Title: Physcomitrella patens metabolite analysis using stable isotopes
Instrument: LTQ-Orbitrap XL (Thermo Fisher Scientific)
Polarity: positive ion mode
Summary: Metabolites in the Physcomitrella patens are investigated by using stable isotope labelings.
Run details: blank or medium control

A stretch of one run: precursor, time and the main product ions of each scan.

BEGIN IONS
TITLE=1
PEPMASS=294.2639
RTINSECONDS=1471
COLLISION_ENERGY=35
123.1121 7
172.9329 2
181.0750 3
192.1379 2
231.1826 8
249.2308 100
253.1147 7
253.8704 4
275.9702 6
276.9695 4
END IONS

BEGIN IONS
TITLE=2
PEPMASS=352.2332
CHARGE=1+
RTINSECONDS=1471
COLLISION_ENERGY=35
112.9924 22
115.0233 10
121.0306 3
123.1454 18
125.0106 6
135.0566 3
147.0651 4
162.1564 5
176.1787 3
179.1874 8
197.1537 3
198.1508 3
221.1143 4
230.8611 13
254.2265 6
255.1290 17
263.8585 5
271.0415 11
272.0923 3
276.2794 8
278.2651 6
285.2168 3
288.7689 69
293.3178 10
306.8581 20
308.9280 8
311.0805 62
313.9491 3
315.9863 7
317.3436 6
322.6995 10
329.1926 18
333.8287 100
335.1804 9
347.3877 3
352.2370 7
END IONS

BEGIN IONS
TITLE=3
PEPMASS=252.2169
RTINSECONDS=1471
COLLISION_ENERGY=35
140.0299 3
175.1316 4
182.0425 2
189.1193 3
193.0690 3
196.1400 3
206.0227 5
207.1397 100
211.1365 65
216.0813 4
229.0477 12
234.0695 11
235.1003 6
235.9705 16
END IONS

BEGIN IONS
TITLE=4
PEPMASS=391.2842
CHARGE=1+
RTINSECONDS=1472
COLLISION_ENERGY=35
149.0082 100
150.1617 4
167.0298 28
258.7201 2
278.9612 42
280.1329 3
309.1308 5
327.0428 5
328.9513 7
344.3438 3
345.1447 5
347.1003 8
349.8777 3
350.9294 4
354.1939 2
371.0791 2
372.0206 3
373.1201 4
374.3173 2
END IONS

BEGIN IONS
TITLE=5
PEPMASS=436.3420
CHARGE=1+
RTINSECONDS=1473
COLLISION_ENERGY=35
149.1973 3
355.1334 3
373.0650 3
390.9902 100
418.0262 3
END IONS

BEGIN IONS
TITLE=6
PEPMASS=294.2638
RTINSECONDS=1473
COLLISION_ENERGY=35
231.1403 10
249.0342 100
253.0843 7
253.8618 3
276.0367 5
END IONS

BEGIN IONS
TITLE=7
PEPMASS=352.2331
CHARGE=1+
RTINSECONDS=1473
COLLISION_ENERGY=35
98.9260 4
111.0066 16
115.0706 3
119.0428 3
123.1561 28
137.0972 3
139.1642 24
155.1443 4
157.0751 3
181.1389 6
184.2304 3
214.9162 11
227.1776 12
237.1326 4
240.2155 3
243.9589 6
249.0070 2
254.7263 23
258.3137 3
270.9968 7
272.1797 3
279.0414 9
288.8131 100
292.1475 14
294.1823 7
306.2686 9
307.1085 40
308.0069 8
311.1647 49
316.1758 15
317.1887 6
334.1002 93
335.4082 5
336.9074 14
338.2747 5
END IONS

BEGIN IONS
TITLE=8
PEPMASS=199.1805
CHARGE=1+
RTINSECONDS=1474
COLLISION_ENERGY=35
74.0950 70
100.1185 30
117.0677 3
126.9593 3
139.1635 6
153.1867 4
158.0177 100
163.0992 3
171.0167 2
181.1641 16
END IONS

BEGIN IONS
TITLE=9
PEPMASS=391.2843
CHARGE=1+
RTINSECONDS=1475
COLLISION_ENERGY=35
149.1285 100
150.1300 4
167.0904 21
259.7110 3
278.9764 33
280.0789 4
309.2442 3
327.0450 8
328.1703 3
329.2057 6
345.0195 5
347.0302 7
349.1300 3
349.9801 4
350.8333 2
372.1302 3
372.8769 6
374.0608 2
END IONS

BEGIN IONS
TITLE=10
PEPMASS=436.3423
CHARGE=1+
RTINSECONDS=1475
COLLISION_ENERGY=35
279.0121 4
354.8803 6
372.6803 4
373.2922 2
390.4568 26
391.1775 100
418.0880 2
419.1298 5
END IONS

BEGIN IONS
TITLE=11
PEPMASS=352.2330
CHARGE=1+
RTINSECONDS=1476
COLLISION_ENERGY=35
110.9478 3
113.1210 18
115.1235 9
123.0452 21
125.0667 8
131.1079 24
137.1292 12
141.0294 4
147.1933 5
150.1228 5
154.9709 21
157.0479 3
179.1873 6
203.0715 4
229.2725 3
230.8113 18
271.1086 7
275.2889 7
278.2409 12
280.1527 3
289.0473 100
294.1586 4
295.0024 3
306.0236 18
307.0563 16
308.1115 6
310.9933 58
312.0211 15
315.0455 3
329.1468 13
332.2342 6
334.1369 74
335.1732 29
336.3163 6
336.9247 4
339.9759 18
END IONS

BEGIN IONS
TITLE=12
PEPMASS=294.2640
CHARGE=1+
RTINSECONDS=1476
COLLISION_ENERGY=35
173.1600 3
230.9338 11
249.0614 100
253.0828 2
254.0469 2
276.0766 12
277.2171 3
END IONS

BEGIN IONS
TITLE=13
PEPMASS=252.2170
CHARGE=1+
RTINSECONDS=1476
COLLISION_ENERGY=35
149.1706 2
154.1981 3
175.0199 3
193.0568 4
194.1763 3
196.2449 7
207.0754 100
208.1281 5
208.9414 2
211.0107 74
212.8071 3
228.8410 32
234.2062 23
235.0661 6
236.0188 29
237.0009 3
END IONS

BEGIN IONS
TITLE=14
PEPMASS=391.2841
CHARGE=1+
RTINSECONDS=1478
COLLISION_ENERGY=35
149.0215 100
150.0878 4
167.0483 21
169.1195 2
259.1288 3
278.9963 34
280.1440 4
309.1443 3
327.0989 4
345.0600 7
346.0574 5
347.0488 4
348.7933 2
349.7761 4
350.9042 2
353.7861 2
372.0450 2
373.1254 2
373.9555 2
END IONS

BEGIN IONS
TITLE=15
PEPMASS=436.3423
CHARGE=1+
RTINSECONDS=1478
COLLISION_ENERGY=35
149.0790 2
372.6702 3
390.9546 100
418.0705 2
END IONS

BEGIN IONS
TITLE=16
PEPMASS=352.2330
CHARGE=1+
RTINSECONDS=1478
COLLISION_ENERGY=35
111.1276 11
113.0850 22
115.0912 5
123.0828 15
125.1178 33
130.9218 13
137.1325 4
141.1087 14
155.0612 4
165.0538 4
181.0842 5
221.0895 7
230.7383 8
236.7755 8
239.1742 10
255.2071 6
255.9943 4
261.9012 16
270.8146 19
278.1931 9
280.3033 7
289.0774 100
289.9041 6
296.7788 6
305.9504 10
307.0568 17
307.9658 5
311.1281 90
316.2788 17
316.9442 5
323.1339 6
329.1096 17
334.2376 54
335.0266 9
335.8875 5
337.0736 13
END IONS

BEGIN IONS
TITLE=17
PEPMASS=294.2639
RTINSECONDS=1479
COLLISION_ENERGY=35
123.1358 2
230.9925 14
249.1177 100
276.1197 9
277.0323 4
END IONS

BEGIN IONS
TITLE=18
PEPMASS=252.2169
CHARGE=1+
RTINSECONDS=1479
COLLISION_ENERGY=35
116.9846 4
174.9798 3
176.1695 2
189.0190 2
194.0962 2
195.9826 3
205.9794 3
207.1127 100
211.1090 73
224.2551 5
228.9998 18
234.2393 19
235.2462 8
235.9215 25
236.9155 5
END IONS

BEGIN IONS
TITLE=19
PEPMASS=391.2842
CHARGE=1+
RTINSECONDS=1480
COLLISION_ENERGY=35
149.0287 100
150.1057 5
166.9639 24
279.0114 41
279.9509 2
309.1307 7
310.2601 2
327.2083 8
328.0961 2
345.0206 6
346.0618 2
347.0679 7
348.8810 3
349.9216 3
351.1088 3
371.9796 4
373.2859 5
374.2235 3
END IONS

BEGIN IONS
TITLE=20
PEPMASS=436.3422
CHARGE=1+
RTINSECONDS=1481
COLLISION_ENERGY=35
149.1302 2
279.0944 3
355.2610 7
373.2589 4
391.2477 100
418.2821 6
END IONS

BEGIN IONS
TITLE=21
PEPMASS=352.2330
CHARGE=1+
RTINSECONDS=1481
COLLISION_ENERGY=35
112.1213 3
112.9741 16
114.9712 4
116.9028 3
123.0684 9
125.1018 16
131.1371 18
139.1408 9
141.1688 5
144.9017 6
153.0530 6
171.2123 5
199.1095 6
215.2259 5
221.1841 6
224.0146 5
229.2111 8
232.1783 2
245.1069 2
264.2648 7
277.8624 3
288.9188 100
292.2786 4
296.2093 11
303.9579 7
305.9247 13
307.1311 30
307.9713 4
310.0239 10
311.1492 62
313.9439 4
316.3764 8
324.1390 3
334.1618 75
335.1480 2
343.3557 13
END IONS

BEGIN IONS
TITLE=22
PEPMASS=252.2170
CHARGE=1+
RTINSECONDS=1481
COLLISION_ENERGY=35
115.0624 3
154.1714 2
176.0262 4
189.1467 4
194.9907 2
207.2470 89
210.1615 5
211.0480 100
211.9642 2
213.1590 3
224.2474 2
228.9681 24
231.8374 2
234.0335 23
235.1344 8
236.0564 32
237.0925 9
END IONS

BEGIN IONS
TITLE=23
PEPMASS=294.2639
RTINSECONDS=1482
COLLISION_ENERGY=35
101.1058 3
123.1424 3
172.8245 2
181.0150 2
230.8174 13
249.0749 100
251.1346 6
252.8984 7
276.0948 11
277.1111 2
END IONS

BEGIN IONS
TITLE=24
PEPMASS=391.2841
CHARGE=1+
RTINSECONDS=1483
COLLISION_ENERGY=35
149.0656 100
150.1028 5
166.9319 27
260.2020 11
260.8278 10
278.9254 38
280.0392 2
309.0328 6
311.1197 5
327.3509 8
345.0846 6
347.1623 4
349.9270 5
355.0878 3
372.0592 6
373.2070 3
374.1942 2
END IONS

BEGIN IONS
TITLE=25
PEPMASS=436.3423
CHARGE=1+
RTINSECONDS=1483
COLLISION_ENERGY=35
355.2355 4
372.9854 2
391.0038 100
417.9722 3
END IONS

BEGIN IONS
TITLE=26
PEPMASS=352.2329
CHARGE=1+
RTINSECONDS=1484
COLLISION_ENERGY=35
112.9826 13
137.1655 3
138.9314 5
141.1423 3
145.1160 2
150.8575 3
169.1544 2
170.8631 4
179.1820 11
215.2440 5
226.1115 3
227.1809 5
230.2331 2
230.9700 5
239.2842 3
251.1896 4
265.8951 5
270.9562 4
277.9887 4
282.2869 2
288.8299 100
306.1123 13
307.0762 22
308.2073 17
309.0587 3
310.7233 26
316.2157 3
316.9252 6
324.1364 5
332.8878 5
334.1783 98
334.9526 3
337.0213 3
END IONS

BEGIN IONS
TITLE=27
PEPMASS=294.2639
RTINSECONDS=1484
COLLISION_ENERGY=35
123.1566 6
173.1280 3
231.0891 6
249.0960 100
253.0783 4
276.1292 6
277.0090 2
END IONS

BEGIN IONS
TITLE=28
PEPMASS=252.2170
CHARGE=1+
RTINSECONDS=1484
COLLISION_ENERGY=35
123.0108 3
176.1652 3
182.0200 4
189.0902 5
193.9401 5
195.0686 2
207.2269 100
209.0379 3
210.9480 89
223.9131 7
229.0129 21
234.1152 12
235.0486 4
235.9359 49
236.8849 3
END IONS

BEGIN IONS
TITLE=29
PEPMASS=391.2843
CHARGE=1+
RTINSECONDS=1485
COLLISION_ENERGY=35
149.0178 100
150.0824 3
167.0518 20
260.3286 16
261.0208 3
278.8916 38
279.9449 4
309.1200 4
326.9260 8
329.0847 4
345.1747 3
346.1635 3
347.0929 4
349.8896 4
372.2015 3
373.2153 5
END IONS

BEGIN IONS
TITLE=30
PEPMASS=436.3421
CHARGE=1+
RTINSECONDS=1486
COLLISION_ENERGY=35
149.0661 4
355.3619 4
372.8740 5
390.4551 24
391.1443 100
418.0555 4
END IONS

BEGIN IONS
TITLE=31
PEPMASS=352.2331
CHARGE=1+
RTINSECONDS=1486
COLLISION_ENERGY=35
111.1282 5
113.0863 20
123.1576 8
125.1139 5
131.1034 17
140.9347 8
141.8608 2
157.0145 3
179.1666 9
181.0899 13
183.9488 4
185.1779 3
214.8134 3
222.2564 3
230.8171 11
251.2348 4
254.2724 5
267.1383 2
271.1527 3
275.1668 3
278.1420 3
278.9498 4
288.6990 100
290.1139 4
291.0930 3
292.1622 3
294.3017 3
306.1012 4
306.7975 7
308.1602 4
311.1235 20
311.8155 3
316.0788 8
328.9210 6
334.1666 83
334.8978 9
END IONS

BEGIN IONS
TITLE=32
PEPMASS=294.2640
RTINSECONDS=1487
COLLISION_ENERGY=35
102.1085 3
173.1228 3
230.8900 19
249.0431 100
254.0106 2
276.1268 11
END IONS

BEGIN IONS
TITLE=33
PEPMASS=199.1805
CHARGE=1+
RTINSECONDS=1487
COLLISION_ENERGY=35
72.0958 2
74.0037 63
100.1271 27
117.1500 6
121.1376 3
127.0175 4
139.0804 3
153.1697 5
158.0065 100
181.0614 23
184.0277 2
END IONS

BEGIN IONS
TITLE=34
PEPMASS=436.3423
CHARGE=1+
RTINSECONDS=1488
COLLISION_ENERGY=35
355.1095 7
373.1164 4
390.9645 100
394.7816 3
400.4644 2
417.8937 4
END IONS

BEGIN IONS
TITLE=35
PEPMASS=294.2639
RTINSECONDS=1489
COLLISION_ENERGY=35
115.1578 2
121.1139 2
123.1279 3
230.0633 4
230.9224 19
249.0988 100
253.0190 6
271.2419 2
276.0174 10
END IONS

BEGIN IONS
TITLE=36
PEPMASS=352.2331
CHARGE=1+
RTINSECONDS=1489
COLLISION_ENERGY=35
101.1028 6
111.1482 5
113.1534 19
115.1567 9
123.1432 23
125.1666 4
137.1226 3
141.1355 16
149.0852 5
155.0934 3
165.1271 6
179.1590 6
196.9610 4
198.2506 4
215.0472 3
229.2669 12
240.2088 3
252.7372 3
254.8817 8
256.8717 5
271.1595 19
278.1515 6
286.8615 7
288.7823 100
290.9933 9
305.8526 15
307.2594 10
307.9144 7
311.0485 76
312.1677 5
316.9183 5
328.6531 11
334.1971 77
335.0634 33
335.7899 2
337.0455 11
END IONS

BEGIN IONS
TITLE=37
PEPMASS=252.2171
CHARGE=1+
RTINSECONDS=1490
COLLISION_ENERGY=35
117.0101 4
153.1674 2
158.1963 3
176.1822 6
193.9409 3
196.1653 5
207.1674 100
207.9990 4
211.0454 81
212.9135 3
216.1860 3
224.0283 3
228.9359 15
234.1752 18
235.9920 28
237.1264 10
243.0813 3
END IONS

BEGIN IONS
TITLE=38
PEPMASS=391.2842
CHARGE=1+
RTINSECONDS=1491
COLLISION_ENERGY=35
149.1164 100
149.9999 4
166.9964 17
259.8270 3
278.9775 38
280.0553 3
309.2450 3
310.6932 3
327.1960 7
328.3828 3
344.9171 5
347.0413 5
349.9899 3
350.9512 3
372.0258 3
372.9605 3
END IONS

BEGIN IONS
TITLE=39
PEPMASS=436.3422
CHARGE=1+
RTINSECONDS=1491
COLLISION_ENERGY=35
355.1152 7
391.1238 100
418.2434 3
END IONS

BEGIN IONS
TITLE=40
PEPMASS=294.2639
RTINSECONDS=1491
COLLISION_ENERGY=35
123.0972 4
230.8604 10
249.0798 100
253.1672 3
253.8343 4
276.1129 6
END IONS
